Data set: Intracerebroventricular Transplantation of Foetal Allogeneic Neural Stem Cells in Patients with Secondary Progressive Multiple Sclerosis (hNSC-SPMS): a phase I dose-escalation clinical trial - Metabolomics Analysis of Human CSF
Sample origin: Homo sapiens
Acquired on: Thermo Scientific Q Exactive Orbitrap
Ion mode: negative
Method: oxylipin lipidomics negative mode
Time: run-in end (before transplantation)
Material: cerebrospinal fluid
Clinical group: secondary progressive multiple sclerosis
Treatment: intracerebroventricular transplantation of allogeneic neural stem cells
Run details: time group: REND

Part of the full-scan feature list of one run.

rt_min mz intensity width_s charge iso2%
4.47 347.0112 4.4e5 2 - -
4.47 490.9991 4.0e5 2 1 42
4.47 582.0487 3.7e5 2 1 -
4.47 453.0372 3.7e5 2 1 -
4.48 374.0447 1.2e6 8 - -
4.48 389.8780 5.4e5 2 1 19
4.48 375.0417 7.4e5 8 - -
4.48 375.0243 5.9e5 5 1 -
4.49 279.1634 4.6e5 3 1 -
4.50 311.1686 3.4e6 8 1 5
4.51 419.3014 7.7e5 2 1 -
4.52 419.0506 4.3e6 2 1 17
4.54 277.1444 3.8e5 3 1 -
4.58 417.2857 1.3e6 2 1 -
4.59 419.3015 1.1e6 2 1 4
4.62 297.0470 6.3e6 3 - -
4.62 298.0467 1.3e6 3 - -
4.62 299.0437 8.4e5 3 - -
4.63 315.0579 3.3e5 3 - -
4.65 599.0600 2.7e6 2 1 38
4.65 509.0094 5.0e5 2 1 26
4.65 635.0368 3.9e5 2 1 63
4.66 564.3306 3.5e5 2 1 7
4.67 311.2016 1.3e6 2 1 2
4.68 583.1192 4.1e5 2 1 31
4.73 326.1875 5.7e5 9 - -
4.76 293.1793 6.2e5 4 1 5
4.77 523.0618 3.4e5 2 1 29
4.79 439.0685 8.4e5 2 1 51
4.80 403.0918 2.1e7 2 1 19
4.80 449.0973 3.8e6 2 1 19
4.80 331.0524 3.6e5 2 - -
4.82 238.6773 1.1e6 3 - -
4.82 222.6797 3.2e6 2 - -
4.82 325.1841 3.0e6 9 - -
4.82 164.8182 1.2e6 2 - -
4.82 421.1867 5.4e5 55 - -
4.82 223.6767 4.1e5 2 - -
4.82 224.6725 3.6e5 3 - -
4.82 239.6706 3.4e5 3 - -
4.83 165.0397 1.6e8 3 1 7
4.83 166.0394 1.6e7 3 1 4
4.83 223.3744 2.6e6 3 1 10
4.83 222.6836 1.8e6 3 - -
4.83 239.4439 1.7e6 2 1 12
4.83 238.6712 1.2e6 2 - -
4.83 165.2604 9.1e5 2 1 -
4.83 283.0855 9.1e5 3 - -
4.83 167.0190 7.7e5 3 - -
4.83 501.0872 4.6e5 2 1 -
4.83 100.9321 3.4e5 7 - -
4.83 223.0277 5.0e8 3 - -
4.83 239.0591 3.5e8 3 - -
4.83 149.0083 7.7e7 3 1 6
4.83 224.0272 6.8e7 3 1 6
4.83 225.0247 5.3e7 3 1 4
4.83 240.0585 4.8e7 3 1 6
4.83 241.0562 3.6e7 3 1 3
4.83 507.1209 8.8e6 3 1 26
4.83 150.0079 7.3e6 3 1 4
4.83 497.0924 4.1e6 3 1 57
4.83 209.0664 3.7e6 3 1 7
4.83 285.0648 1.1e6 3 1 17
4.83 211.0456 9.4e5 3 - -
4.83 135.0470 3.7e5 3 - -
4.84 206.9958 4.4e5 3 - -
4.84 150.9876 3.5e5 3 - -
4.84 373.0448 2.0e7 3 1 16
4.84 463.0954 1.7e6 3 1 24
4.84 499.0716 1.4e6 2 1 61
4.84 509.0999 1.0e6 3 1 27
4.84 419.0505 7.4e5 2 1 15
4.84 343.0524 6.0e5 2 1 -
4.84 445.0843 4.3e5 3 1 26
4.85 301.0054 1.1e6 3 1 13
4.85 228.9655 5.3e5 2 - -
4.85 441.0325 5.0e5 2 1 15
4.86 297.0469 6.2e6 5 - -
4.86 298.0462 1.1e6 5 - -
4.86 299.0435 8.8e5 5 1 -
4.87 433.1024 1.4e6 2 1 18
4.89 299.0263 7.3e5 7 - -
4.90 447.0638 2.0e6 3 1 22
4.90 493.0693 5.4e5 3 1 25
4.95 373.0450 4.8e6 2 1 17
4.95 540.3305 1.2e6 2 1 5
4.95 463.0952 3.9e5 2 1 22
4.95 599.0599 5.3e5 2 1 35
4.97 493.0694 6.7e5 3 1 24
4.99 371.0658 1.5e6 3 1 16
5.01 387.0972 2.1e6 3 1 16
5.01 433.1025 1.2e6 6 1 18
5.02 373.0451 5.3e6 3 1 17
5.02 301.0056 3.5e5 3 - -
5.03 339.1998 1.4e6 8 - -
5.03 566.3461 5.9e5 3 1 6
5.04 447.0639 2.3e6 3 1 21
5.04 225.0072 1.7e6 3 - -
5.08 493.0694 3.0e6 3 1 25
5.11 449.0431 1.5e7 3 1 24
5.11 521.0824 4.8e6 3 1 29
5.11 495.0488 1.9e6 3 1 25
5.11 575.0699 1.8e6 3 1 63
5.11 585.0988 1.6e6 3 1 31
5.11 377.0036 1.3e6 3 1 18
5.11 517.0304 1.3e6 3 1 24
5.11 423.0092 5.7e5 3 1 17
5.11 304.9642 5.4e5 3 - -
5.11 419.0507 4.1e5 3 1 16
5.12 599.0600 2.2e6 3 1 36
5.12 567.0881 1.1e6 2 1 28
5.12 509.0106 3.6e5 3 1 29
5.12 681.2962 3.8e6 2 1 9
5.12 297.0470 1.9e6 3 - -
5.12 657.1379 9.0e5 3 1 38
5.12 655.4216 6.4e5 2 1 13
5.14 371.0658 8.1e5 3 1 15
5.20 523.0620 3.7e5 3 1 29
5.26 371.0658 9.6e5 5 1 17
5.27 447.0639 1.9e6 3 1 27
5.28 357.0138 1.0e6 3 1 -
5.28 222.6816 6.5e5 2 - -
5.28 209.0666 7.5e5 4 - -
5.28 100.9321 4.7e5 4 - -
5.29 285.0649 1.8e6 3 1 -
5.29 137.0263 7.5e5 4 - -
5.29 625.1659 4.2e5 3 1 36
5.29 239.0592 3.9e8 3 - -
5.29 223.0278 3.7e8 3 - -
5.29 313.0784 1.5e8 3 1 14
5.29 240.0588 5.6e7 3 1 5
5.29 224.0271 4.8e7 3 1 7
5.29 165.0398 4.4e7 3 1 7
5.29 241.0563 4.2e7 3 1 3
5.29 581.1401 4.0e7 3 1 32
5.29 225.0248 3.7e7 3 1 3
5.29 297.0469 3.1e7 3 - -
5.29 149.0084 1.8e7 3 1 6
5.29 571.1113 5.8e6 3 1 56
5.29 298.0460 5.5e6 3 - -
5.29 135.0470 5.2e6 3 1 4
5.29 166.0394 4.4e6 3 1 5
5.29 299.0437 3.7e6 3 - -
5.29 150.0080 1.7e6 3 1 -
5.29 359.0837 1.3e6 3 1 13
5.29 317.0713 9.9e5 3 - -
5.29 283.0857 6.9e5 3 - -
5.29 238.6731 6.3e5 3 - -
5.29 315.0575 6.1e5 3 1 -
5.29 300.0431 5.9e5 3 - -
5.29 206.9959 4.3e5 3 - -
5.29 211.0456 4.2e5 3 - -
5.30 222.6794 5.6e5 3 - -
5.30 112.9842 5.2e5 17 - -
5.30 239.4424 5.1e5 3 - -
5.30 223.3730 4.7e5 3 - -
5.32 223.3749 6.2e5 5 - -
5.32 239.4445 5.7e5 5 - -
5.32 387.0605 4.8e5 2 1 -
5.32 589.0859 3.7e5 3 - -
5.32 377.2728 3.6e5 43 - -
5.32 463.0588 3.5e6 3 1 21
5.32 521.0822 1.2e6 3 1 23
5.33 449.0432 1.1e6 2 1 20
5.34 523.0617 7.3e5 2 1 31
5.35 299.0263 1.4e6 3 - -
5.39 463.0589 2.2e6 3 1 23
5.40 599.0601 3.0e6 3 1 36
5.40 645.0657 1.0e6 3 1 41
5.40 509.0093 5.2e5 3 1 27
5.40 635.0368 5.0e5 3 1 73
5.43 449.3120 5.9e5 3 1 5
5.44 523.0619 1.2e6 3 1 28
5.46 447.0640 5.5e5 5 1 17
5.49 671.0999 7.5e6 2 1 48
5.49 581.0489 3.6e5 3 1 34
5.49 707.0766 3.4e5 3 1 77
5.52 255.2328 3.5e5 3 1 -
5.53 375.2751 2.4e6 3 1 -
5.53 365.2464 4.2e5 3 1 37
5.55 613.0758 3.4e5 2 1 41
5.55 299.0264 2.4e6 3 - -
5.55 300.0255 4.7e5 3 1 9
5.55 301.0231 3.4e5 3 - -
5.57 671.0999 1.0e7 2 1 48
5.57 717.1054 4.1e6 2 1 47
5.57 567.0882 2.9e6 4 1 31
5.57 731.1573 9.6e5 2 1 51
5.57 707.0767 8.7e5 2 1 79
5.57 581.0490 5.9e5 2 1 38
5.57 490.9963 3.3e5 2 1 27
5.60 447.0640 2.6e6 2 1 23
5.60 375.2751 1.7e6 2 1 -
5.60 255.2327 7.9e5 3 1 -
5.60 599.0600 6.6e5 2 1 37
5.60 365.2462 5.1e5 3 1 36
5.62 473.2812 3.4e5 3 1 -
5.63 461.1158 4.8e8 2 1 28
5.63 507.1209 1.9e8 3 1 27
5.63 389.0764 1.9e7 3 1 19
